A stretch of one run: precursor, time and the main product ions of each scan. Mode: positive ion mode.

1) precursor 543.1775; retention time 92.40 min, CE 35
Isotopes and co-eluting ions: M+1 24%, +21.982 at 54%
259.283 [70]
260.243 [55]
317.333 [50]
369.096 [45]
370.678 [53]
374.404 [59]
393.262 [62]
413.182 [58]
441.506 [46]
451.231 [50]
458.484 [44]
469.506 [74]
475.328 [44]
483.520 [77]
485.464 [61]
496.547 [47]
499.309 [44]
501.555 [47]
507.151 [115]
513.521 [43]
524.369 [999]
525.413 [602]

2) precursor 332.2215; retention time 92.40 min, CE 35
95.979 [20]
121.998 [31]
145.977 [20]
148.012 [30]
149.051 [92]
154.040 [88]
189.128 [24]
194.196 [25]
231.163 [54]
233.150 [25]
244.213 [21]
272.231 [999]
300.212 [548]
304.357 [711]
314.265 [90]

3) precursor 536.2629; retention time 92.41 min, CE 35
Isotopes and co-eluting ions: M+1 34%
263.223 [33]
265.121 [30]
369.172 [22]
385.041 [62]
399.201 [66]
477.440 [21]
499.279 [22]
505.199 [999]
517.402 [120]
518.457 [93]

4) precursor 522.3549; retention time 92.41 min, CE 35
184.029 [298]
301.031 [22]
337.362 [49]
385.060 [33]
503.553 [122]
504.516 [999]
505.354 [682]

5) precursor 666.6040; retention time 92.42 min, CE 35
311.298 [207]
329.250 [71]
352.698 [84]
421.440 [73]
468.312 [82]
477.583 [149]
521.418 [126]
537.569 [123]
569.809 [128]
604.652 [116]
605.799 [82]
606.506 [107]
608.347 [116]
610.395 [217]
619.827 [168]
620.576 [287]
630.426 [141]
634.355 [94]
648.440 [999]
649.629 [713]
652.363 [87]
656.713 [84]

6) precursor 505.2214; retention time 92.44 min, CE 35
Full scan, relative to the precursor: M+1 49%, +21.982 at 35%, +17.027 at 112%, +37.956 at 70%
196.981 [82]
223.163 [118]
245.071 [243]
245.959 [83]
263.155 [93]
264.163 [126]
291.312 [109]
370.157 [82]
372.286 [84]
383.396 [230]
384.290 [414]
399.086 [119]
403.265 [109]
405.494 [89]
447.355 [289]
456.439 [93]
473.370 [100]
475.530 [125]
478.060 [91]
487.342 [663]
488.391 [999]
497.089 [113]

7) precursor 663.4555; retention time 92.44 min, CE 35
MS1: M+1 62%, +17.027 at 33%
410.184 [29]
419.223 [57]
473.402 [31]
477.452 [30]
495.379 [75]
528.502 [44]
534.447 [35]
541.643 [69]
551.445 [577]
563.308 [52]
568.980 [45]
575.485 [29]
577.567 [36]
589.434 [72]
603.573 [70]
605.751 [29]
607.470 [999]
619.594 [38]
631.366 [32]
644.635 [65]
645.523 [175]
646.427 [42]

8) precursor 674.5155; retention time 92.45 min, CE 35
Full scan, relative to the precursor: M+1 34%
284.316 [44]
302.296 [27]
344.233 [138]
383.444 [44]
445.330 [38]
482.336 [29]
545.584 [24]
555.041 [34]
555.701 [101]
573.591 [999]
588.243 [38]
596.997 [24]
613.984 [36]
614.592 [436]
615.584 [690]
618.447 [28]
627.664 [24]
630.300 [53]
632.694 [136]
646.709 [38]
656.340 [302]
657.538 [47]

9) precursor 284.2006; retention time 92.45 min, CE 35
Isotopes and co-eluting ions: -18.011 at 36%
122.024 [40]
130.078 [218]
144.077 [51]
155.999 [353]
157.091 [999]
158.114 [109]
168.160 [45]
172.163 [78]
184.194 [40]
185.098 [71]
186.175 [127]
199.177 [102]
200.179 [141]
214.229 [46]
242.248 [91]
243.195 [51]
248.246 [132]
249.218 [42]
254.234 [87]
256.209 [674]
266.324 [254]
267.170 [134]

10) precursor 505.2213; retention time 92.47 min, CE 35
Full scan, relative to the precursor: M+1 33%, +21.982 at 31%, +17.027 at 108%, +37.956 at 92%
186.207 [146]
223.163 [97]
228.995 [78]
245.076 [109]
263.075 [90]
264.024 [144]
370.317 [94]
375.782 [88]
382.336 [127]
383.461 [249]
384.360 [129]
399.215 [114]
400.176 [99]
418.389 [102]
419.220 [95]
447.408 [392]
448.338 [87]
461.660 [127]
473.413 [102]
487.392 [999]
488.269 [924]
489.155 [151]

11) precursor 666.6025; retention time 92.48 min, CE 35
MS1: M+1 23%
320.314 [70]
336.904 [108]
396.202 [102]
420.331 [98]
423.365 [93]
469.699 [68]
472.311 [116]
509.484 [85]
534.485 [68]
566.103 [143]
566.710 [74]
578.444 [119]
583.330 [95]
590.957 [124]
607.921 [216]
608.530 [83]
609.921 [157]
620.862 [96]
634.501 [82]
638.497 [93]
648.515 [999]
649.668 [282]

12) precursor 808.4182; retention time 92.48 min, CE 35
414.326 [101]
419.326 [116]
451.452 [114]
478.820 [125]
483.473 [113]
496.448 [461]
499.441 [207]
518.537 [111]
540.340 [107]
568.435 [112]
612.579 [308]
661.456 [207]
678.751 [189]
687.423 [203]
689.526 [123]
715.087 [130]
715.721 [184]
733.662 [306]
746.485 [105]
747.759 [104]
789.897 [684]
790.654 [999]

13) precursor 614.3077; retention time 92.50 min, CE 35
309.213 [96]
323.268 [99]
332.252 [84]
356.961 [91]
381.392 [119]
395.410 [105]
409.330 [105]
411.315 [79]
484.382 [82]
500.862 [89]
530.547 [95]
553.661 [119]
564.693 [80]
567.438 [172]
568.430 [173]
577.450 [148]
578.406 [94]
581.465 [181]
582.519 [92]
595.543 [714]
596.510 [999]
597.431 [321]

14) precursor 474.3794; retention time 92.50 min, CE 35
236.224 [100]
456.486 [999]

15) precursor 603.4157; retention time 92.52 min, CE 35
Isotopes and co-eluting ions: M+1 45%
409.370 [999]
545.438 [21]
571.567 [33]
584.533 [49]
585.501 [92]

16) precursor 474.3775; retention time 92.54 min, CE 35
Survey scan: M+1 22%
236.246 [80]
456.427 [999]

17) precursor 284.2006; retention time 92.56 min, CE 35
130.056 [218]
156.015 [312]
157.086 [999]
158.111 [89]
168.141 [55]
171.140 [37]
172.130 [44]
184.099 [41]
185.051 [55]
186.094 [111]
198.250 [34]
199.110 [72]
200.191 [157]
213.124 [31]
228.117 [36]
242.248 [91]
243.194 [34]
249.238 [52]
254.190 [81]
256.256 [590]
266.236 [257]
267.140 [111]

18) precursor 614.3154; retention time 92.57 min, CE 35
381.186 [121]
425.343 [99]
440.215 [108]
443.148 [97]
467.320 [85]
481.198 [118]
493.885 [157]
525.413 [83]
530.940 [165]
531.660 [93]
547.581 [87]
553.416 [407]
555.028 [130]
555.752 [168]
567.833 [434]
577.302 [129]
579.102 [182]
581.345 [149]
586.715 [120]
595.492 [471]
596.527 [999]
597.539 [170]

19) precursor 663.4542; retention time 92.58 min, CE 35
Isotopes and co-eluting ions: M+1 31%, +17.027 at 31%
311.129 [28]
369.223 [43]
495.565 [89]
503.327 [37]
517.515 [32]
534.259 [46]
550.936 [49]
551.557 [519]
575.443 [72]
595.587 [28]
603.584 [93]
604.793 [27]
605.559 [36]
607.319 [999]
607.954 [45]
617.092 [50]
619.964 [30]
626.889 [40]
627.729 [28]
631.504 [56]
644.475 [64]
645.590 [248]

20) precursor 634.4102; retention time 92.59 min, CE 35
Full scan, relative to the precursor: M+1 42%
259.173 [44]
261.267 [131]
313.214 [48]
314.360 [46]
344.650 [50]
362.310 [999]
415.306 [45]
423.497 [85]
446.499 [46]
488.278 [83]
505.407 [52]
532.673 [80]
573.533 [122]
574.470 [87]
575.161 [46]
576.076 [43]
592.583 [70]
597.627 [42]
602.301 [45]
615.573 [306]
616.574 [303]
617.419 [53]

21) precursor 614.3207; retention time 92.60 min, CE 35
295.267 [84]
359.321 [80]
365.269 [86]
367.268 [59]
370.447 [66]
441.664 [76]
461.511 [79]
467.488 [70]
530.536 [86]
546.481 [68]
554.906 [100]
555.780 [102]
556.617 [69]
564.408 [102]
567.582 [104]
573.716 [69]
581.569 [107]
582.635 [75]
583.485 [96]
595.504 [475]
596.608 [999]
604.812 [70]

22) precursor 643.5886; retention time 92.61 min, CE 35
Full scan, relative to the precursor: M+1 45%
281.299 [169]
383.014 [155]
394.650 [129]
396.674 [126]
408.911 [211]
425.224 [162]
526.363 [125]
531.624 [189]
542.878 [290]
543.673 [215]
555.457 [248]
568.934 [171]
581.800 [129]
584.599 [272]
585.690 [401]
597.328 [222]
599.655 [215]
600.820 [182]
607.354 [260]
624.898 [869]
625.578 [999]
626.317 [508]

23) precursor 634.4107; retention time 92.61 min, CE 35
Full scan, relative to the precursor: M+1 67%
261.193 [113]
302.277 [87]
313.260 [88]
335.128 [59]
362.331 [999]
409.191 [52]
423.411 [88]
571.545 [49]
572.820 [53]
573.676 [166]
574.569 [72]
575.748 [90]
576.539 [58]
587.433 [55]
588.361 [60]
589.555 [60]
592.423 [47]
597.617 [47]
601.578 [64]
602.494 [97]
615.556 [350]
616.591 [274]

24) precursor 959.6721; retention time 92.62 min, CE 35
508.377 [225]
530.271 [261]
557.576 [218]
558.671 [216]
583.106 [203]
588.142 [160]
614.937 [150]
621.730 [149]
627.539 [149]
651.785 [400]
719.788 [174]
785.595 [330]
798.500 [198]
803.892 [278]
823.258 [255]
857.463 [189]
869.596 [352]
912.995 [560]
926.518 [204]
929.678 [157]
940.555 [618]
941.501 [999]

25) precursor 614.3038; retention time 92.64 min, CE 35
357.235 [141]
413.151 [138]
425.292 [126]
441.421 [127]
445.246 [156]
467.678 [175]
525.473 [205]
533.451 [159]
551.337 [160]
553.541 [118]
555.574 [196]
558.795 [152]
565.389 [153]
567.529 [369]
568.281 [181]
569.987 [152]
570.856 [126]
572.573 [194]
595.487 [531]
596.505 [999]
597.333 [184]
605.006 [130]

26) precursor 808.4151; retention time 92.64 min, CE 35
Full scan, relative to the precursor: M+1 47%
304.129 [101]
311.227 [71]
337.167 [73]
496.560 [244]
501.496 [82]
558.596 [111]
612.545 [233]
630.095 [68]
661.253 [135]
678.338 [105]
679.405 [89]
687.598 [179]
705.658 [73]
733.462 [157]
746.887 [87]
748.754 [73]
761.716 [120]
764.884 [85]
772.706 [67]
779.711 [105]
789.625 [186]
790.461 [999]

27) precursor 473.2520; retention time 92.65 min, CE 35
193.236 [244]
213.153 [234]
217.142 [238]
227.190 [230]
245.241 [251]
269.214 [297]
273.223 [248]
296.215 [339]
311.273 [470]
325.264 [412]
329.279 [227]
339.353 [230]
340.311 [366]
381.394 [353]
385.385 [252]
413.323 [242]
421.490 [250]
423.254 [345]
429.290 [265]
437.420 [378]
454.504 [644]
455.365 [999]

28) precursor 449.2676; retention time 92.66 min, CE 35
277.292 [75]
281.228 [84]
289.014 [132]
305.340 [77]
311.135 [68]
319.284 [74]
337.340 [302]
355.138 [88]
361.227 [101]
375.271 [96]
381.254 [427]
387.386 [151]
389.358 [210]
391.398 [276]
393.075 [98]
403.363 [146]
405.080 [133]
413.449 [127]
417.312 [125]
419.707 [61]
430.702 [692]
431.330 [999]

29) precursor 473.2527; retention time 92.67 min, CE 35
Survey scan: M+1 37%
173.124 [230]
193.036 [247]
203.161 [298]
217.204 [231]
226.077 [226]
245.172 [338]
248.188 [263]
286.177 [254]
296.172 [263]
297.185 [313]
311.307 [244]
314.263 [316]
315.253 [319]
340.343 [245]
353.386 [229]
367.325 [307]
381.344 [280]
395.406 [226]
437.326 [239]
441.291 [287]
454.374 [398]
455.341 [999]

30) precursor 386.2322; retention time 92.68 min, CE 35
216.217 [79]
218.131 [83]
242.208 [23]
258.218 [67]
284.217 [999]
302.232 [51]
308.254 [21]
326.253 [566]
344.319 [375]
368.330 [56]

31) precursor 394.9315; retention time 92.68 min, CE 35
202.074 [98]
237.262 [105]
251.172 [94]
263.298 [128]
264.722 [90]
293.217 [111]
301.042 [79]
307.220 [174]
333.336 [84]
334.693 [143]
335.394 [339]
336.220 [112]
337.327 [238]
348.263 [929]
349.317 [340]
351.204 [91]
353.199 [194]
359.286 [307]
366.234 [112]
367.252 [102]
376.322 [867]
377.352 [999]

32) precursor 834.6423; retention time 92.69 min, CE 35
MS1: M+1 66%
281.184 [29]
339.360 [47]
357.293 [40]
419.418 [167]
437.452 [50]
447.872 [37]
478.560 [30]
491.572 [21]
496.490 [999]
497.371 [50]
591.667 [26]
632.481 [23]
635.378 [46]
706.665 [28]
772.437 [50]
773.798 [44]
774.763 [21]
798.618 [23]
816.075 [122]
816.785 [42]
817.645 [23]
826.849 [30]

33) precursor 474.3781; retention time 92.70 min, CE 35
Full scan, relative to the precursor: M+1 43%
236.157 [121]
237.281 [22]
456.487 [999]
457.480 [592]

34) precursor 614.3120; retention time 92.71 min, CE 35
295.128 [129]
383.369 [93]
441.494 [90]
444.271 [88]
483.460 [96]
521.859 [80]
525.372 [149]
530.476 [116]
539.244 [113]
551.347 [87]
553.518 [207]
554.461 [188]
555.568 [136]
556.420 [128]
565.410 [94]
567.638 [211]
568.593 [82]
569.471 [95]
586.566 [83]
595.511 [620]
596.521 [999]
597.510 [128]

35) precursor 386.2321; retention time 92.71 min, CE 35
216.198 [106]
218.215 [49]
242.218 [26]
258.229 [93]
284.216 [999]
302.210 [78]
308.310 [21]
326.286 [616]
344.308 [453]
368.430 [40]

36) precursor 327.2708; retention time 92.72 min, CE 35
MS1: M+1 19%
97.122 [39]
111.103 [38]
117.095 [29]
128.963 [64]
130.920 [45]
141.001 [40]
143.107 [72]
155.123 [68]
169.073 [55]
199.246 [32]
213.149 [107]
214.146 [43]
227.117 [79]
228.138 [34]
243.153 [36]
249.214 [99]
281.232 [46]
282.151 [30]
291.311 [49]
292.250 [51]
309.259 [999]
310.284 [939]

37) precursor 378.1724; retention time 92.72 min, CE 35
200.039 [105]
204.085 [46]
206.177 [66]
208.184 [64]
209.969 [249]
219.923 [45]
226.077 [43]
250.274 [70]
257.218 [69]
266.142 [67]
299.308 [49]
304.241 [73]
308.222 [290]
314.298 [95]
317.349 [47]
319.325 [130]
332.260 [999]
336.277 [58]
341.404 [47]
350.265 [139]
359.236 [445]
360.223 [523]

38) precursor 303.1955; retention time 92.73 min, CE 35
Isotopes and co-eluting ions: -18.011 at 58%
111.069 [140]
149.035 [36]
153.071 [280]
159.145 [56]
165.169 [37]
172.967 [64]
177.040 [52]
178.945 [110]
187.241 [43]
191.063 [134]
204.158 [41]
205.006 [129]
215.086 [61]
219.179 [117]
233.229 [50]
243.169 [303]
245.166 [40]
257.289 [52]
261.213 [999]
275.274 [150]
284.287 [203]
285.220 [451]

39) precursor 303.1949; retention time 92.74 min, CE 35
111.097 [137]
149.123 [39]
152.992 [278]
159.045 [44]
163.115 [53]
164.984 [52]
173.079 [58]
178.999 [62]
187.084 [48]
191.020 [188]
204.062 [40]
205.053 [98]
215.113 [50]
219.254 [88]
233.174 [71]
243.196 [229]
257.261 [67]
259.235 [46]
261.127 [999]
275.344 [137]
284.248 [122]
285.288 [493]

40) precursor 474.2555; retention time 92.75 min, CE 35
193.073 [24]
236.095 [113]
315.364 [21]
340.270 [25]
456.462 [999]

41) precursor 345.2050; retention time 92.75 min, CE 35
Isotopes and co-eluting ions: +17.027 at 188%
173.170 [40]
183.079 [26]
187.038 [68]
201.111 [28]
216.197 [78]
217.141 [38]
218.200 [93]
233.165 [28]
242.173 [76]
243.177 [190]
247.226 [213]
261.284 [106]
271.167 [37]
273.189 [31]
275.059 [77]
284.211 [603]
285.297 [440]
303.159 [999]
309.240 [177]
316.307 [27]
317.336 [45]
327.261 [285]

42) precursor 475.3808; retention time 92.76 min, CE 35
236.198 [131]
237.147 [23]
456.458 [999]
457.490 [622]

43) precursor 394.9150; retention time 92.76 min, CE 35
225.245 [76]
227.088 [60]
251.254 [61]
293.227 [62]
302.199 [118]
307.244 [142]
322.264 [63]
330.177 [59]
333.200 [66]
334.080 [83]
335.196 [157]
337.385 [199]
348.335 [597]
349.326 [392]
351.284 [60]
352.402 [71]
353.324 [106]
359.309 [204]
366.390 [93]
367.449 [87]
376.434 [725]
377.340 [999]

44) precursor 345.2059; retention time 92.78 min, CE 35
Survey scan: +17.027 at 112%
153.066 [24]
187.177 [26]
201.170 [31]
215.205 [23]
217.112 [49]
218.166 [67]
242.162 [57]
243.235 [213]
247.092 [207]
257.211 [38]
261.308 [110]
271.203 [24]
275.222 [54]
284.257 [669]
285.277 [392]
286.290 [23]
303.138 [999]
309.289 [149]
317.298 [29]
326.326 [115]
327.244 [241]
328.252 [33]

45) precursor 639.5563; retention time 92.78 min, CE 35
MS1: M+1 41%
205.104 [89]
369.424 [171]
371.305 [160]
387.271 [210]
388.792 [132]
389.462 [564]
396.357 [165]
406.846 [596]
430.128 [90]
496.701 [76]
509.267 [72]
521.524 [70]
551.262 [75]
565.095 [104]
579.313 [134]
580.157 [89]
581.525 [79]
605.855 [82]
607.571 [131]
611.247 [346]
620.748 [437]
621.607 [999]

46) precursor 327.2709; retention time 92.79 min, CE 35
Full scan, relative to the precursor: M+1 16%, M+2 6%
95.052 [40]
96.977 [38]
111.072 [41]
128.968 [84]
130.974 [36]
143.042 [56]
155.085 [68]
157.101 [35]
169.021 [33]
214.202 [54]
227.164 [92]
228.181 [40]
243.148 [41]
249.204 [83]
250.275 [70]
281.242 [65]
282.177 [35]
291.283 [60]
292.289 [61]
299.261 [60]
309.246 [999]
310.252 [953]

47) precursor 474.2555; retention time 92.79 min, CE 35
193.196 [46]
203.098 [24]
226.152 [21]
227.119 [22]
236.153 [113]
245.160 [38]
247.174 [27]
248.240 [25]
269.247 [29]
273.225 [30]
286.241 [25]
287.300 [22]
296.307 [43]
297.274 [25]
311.239 [21]
314.260 [31]
315.285 [38]
339.285 [28]
340.297 [52]
353.325 [23]
381.316 [27]
456.443 [999]

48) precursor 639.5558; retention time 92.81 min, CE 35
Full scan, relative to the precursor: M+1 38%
205.000 [67]
351.289 [57]
368.329 [58]
369.322 [159]
371.218 [157]
387.158 [264]
388.276 [63]
389.307 [679]
393.486 [58]
396.269 [130]
406.849 [439]
409.244 [72]
527.262 [68]
551.331 [137]
576.537 [69]
579.594 [79]
581.012 [72]
589.339 [78]
607.319 [89]
611.577 [157]
620.673 [183]
621.433 [999]

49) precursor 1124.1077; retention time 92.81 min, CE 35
525.709 [467]
634.709 [610]
713.620 [398]
719.434 [462]
783.628 [409]
787.816 [290]
829.564 [455]
869.511 [314]
873.446 [378]
935.727 [350]
941.605 [499]
963.786 [342]
984.836 [306]
989.499 [868]
1005.751 [381]
1006.482 [324]
1070.028 [391]
1079.947 [545]
1087.535 [924]
1090.481 [460]
1103.149 [495]
1105.783 [999]

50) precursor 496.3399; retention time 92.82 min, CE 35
184.114 [214]
409.431 [64]
440.285 [34]
478.383 [999]
479.318 [27]

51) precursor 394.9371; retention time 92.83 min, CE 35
155.052 [64]
195.034 [76]
223.155 [62]
225.086 [120]
241.206 [73]
249.186 [65]
273.284 [80]
291.098 [101]
295.217 [67]
307.290 [92]
335.386 [195]
336.817 [140]
339.050 [95]
348.289 [532]
349.399 [199]
353.398 [144]
358.752 [87]
359.398 [214]
366.172 [63]
367.338 [249]
376.269 [526]
377.343 [999]

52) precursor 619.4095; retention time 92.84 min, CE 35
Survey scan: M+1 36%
288.246 [91]
409.312 [395]
410.479 [216]
411.344 [133]
425.329 [755]
431.247 [101]
433.454 [110]
473.376 [80]
478.576 [78]
489.431 [151]
521.138 [108]
547.469 [67]
558.627 [113]
559.667 [62]
561.371 [105]
573.403 [168]
574.578 [64]
583.557 [88]
587.554 [109]
591.819 [63]
600.458 [477]
601.465 [999]

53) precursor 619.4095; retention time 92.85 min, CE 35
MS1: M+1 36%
235.064 [107]
391.464 [113]
409.462 [401]
410.383 [210]
425.388 [999]
426.319 [360]
461.388 [122]
521.330 [149]
522.500 [141]
559.480 [168]
560.419 [156]
561.350 [292]
573.483 [115]
574.775 [130]
575.714 [145]
576.504 [864]
583.315 [143]
584.608 [162]
600.993 [129]
601.607 [975]
602.601 [711]
603.476 [114]

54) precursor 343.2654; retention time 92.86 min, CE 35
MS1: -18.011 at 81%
109.066 [54]
172.115 [41]
174.018 [67]
175.102 [58]
186.151 [74]
189.127 [39]
193.242 [57]
200.129 [69]
205.168 [87]
230.133 [40]
233.162 [51]
243.125 [109]
245.206 [59]
272.126 [72]
282.809 [89]
284.252 [483]
301.324 [118]
302.316 [64]
307.181 [68]
315.333 [59]
325.317 [999]
326.328 [163]

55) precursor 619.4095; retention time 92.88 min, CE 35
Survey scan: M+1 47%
281.116 [86]
288.331 [66]
298.177 [73]
307.055 [67]
387.342 [73]
409.279 [559]
410.328 [287]
411.366 [153]
425.315 [959]
473.290 [217]
489.347 [70]
499.376 [97]
532.744 [92]
545.563 [80]
559.631 [133]
561.589 [82]
562.500 [94]
574.644 [117]
583.619 [131]
587.285 [129]
600.812 [838]
601.584 [999]

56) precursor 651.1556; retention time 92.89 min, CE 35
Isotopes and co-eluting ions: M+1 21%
271.155 [999]
313.127 [23]
433.145 [70]
441.309 [29]
475.179 [54]
479.252 [30]
519.276 [583]
565.144 [57]
577.175 [39]
590.684 [27]
591.512 [24]
593.407 [26]
615.292 [38]
619.512 [30]
632.616 [188]
633.589 [181]

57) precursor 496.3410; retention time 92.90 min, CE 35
183.090 [20]
184.017 [284]
310.335 [25]
324.293 [24]
337.223 [30]
408.443 [22]
409.392 [76]
427.884 [22]
435.722 [20]
436.343 [25]
439.268 [26]
440.252 [22]
449.473 [22]
452.548 [40]
454.200 [28]
464.146 [25]
468.094 [24]
477.702 [102]
478.417 [999]
479.338 [48]
487.666 [25]

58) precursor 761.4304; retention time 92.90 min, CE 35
391.388 [28]
409.426 [999]
417.690 [23]
547.428 [23]
563.479 [52]
581.285 [28]
582.459 [23]
587.398 [27]
631.452 [20]
675.571 [22]
701.290 [34]
708.418 [26]
715.607 [23]
717.576 [38]
729.440 [26]
742.580 [42]
743.458 [216]
744.362 [40]

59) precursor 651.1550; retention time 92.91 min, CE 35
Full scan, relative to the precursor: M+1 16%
271.049 [999]
313.010 [24]
433.040 [58]
475.221 [29]
483.362 [23]
501.089 [24]
505.693 [21]
509.512 [24]
519.152 [732]
565.003 [43]
591.533 [28]
592.729 [32]
605.305 [21]
614.723 [21]
632.496 [143]
633.461 [115]

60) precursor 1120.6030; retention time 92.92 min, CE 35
525.648 [690]
682.623 [198]
697.536 [155]
737.696 [443]
770.040 [417]
785.333 [256]
863.815 [365]
865.133 [155]
875.930 [174]
903.905 [173]
969.280 [278]
972.009 [500]
973.914 [155]
991.468 [329]
1012.596 [270]
1030.071 [857]
1030.877 [242]
1046.680 [322]
1048.451 [190]
1073.871 [430]
1085.653 [291]
1101.337 [999]

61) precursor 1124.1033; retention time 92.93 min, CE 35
419.011 [618]
426.474 [472]
427.675 [296]
524.476 [222]
525.470 [539]
667.581 [263]
726.532 [371]
727.828 [542]
755.693 [271]
775.609 [215]
923.143 [385]
929.219 [278]
989.946 [427]
991.157 [910]
992.246 [348]
1011.615 [203]
1049.557 [203]
1057.800 [203]
1063.705 [240]
1066.301 [977]
1090.209 [408]
1105.642 [999]

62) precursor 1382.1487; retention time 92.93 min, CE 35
623.646 [294]
752.423 [170]
797.354 [543]
809.941 [396]
931.249 [445]
969.876 [300]
1023.818 [143]
1082.171 [454]
1115.839 [815]
1180.527 [584]
1235.713 [263]
1295.582 [143]
1306.154 [777]
1337.569 [390]
1359.064 [999]

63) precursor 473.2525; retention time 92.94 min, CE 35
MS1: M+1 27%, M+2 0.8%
193.188 [23]
194.095 [23]
236.137 [118]
245.183 [29]
246.166 [23]
248.177 [22]
273.147 [22]
288.264 [21]
297.259 [47]
315.291 [38]
340.268 [31]
341.347 [30]
354.268 [20]
382.452 [28]
456.475 [999]
457.437 [296]

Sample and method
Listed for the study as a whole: Petroselinum crispum, blank sample
MS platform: LTQ-FT (Thermo Fisher Scientific)
Sample: cultivar: Paramount; organism: Petroselinum crispum; tissue: root; treatment: cultivation shelf grown
Data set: LC-MS analysis of parsley
Repository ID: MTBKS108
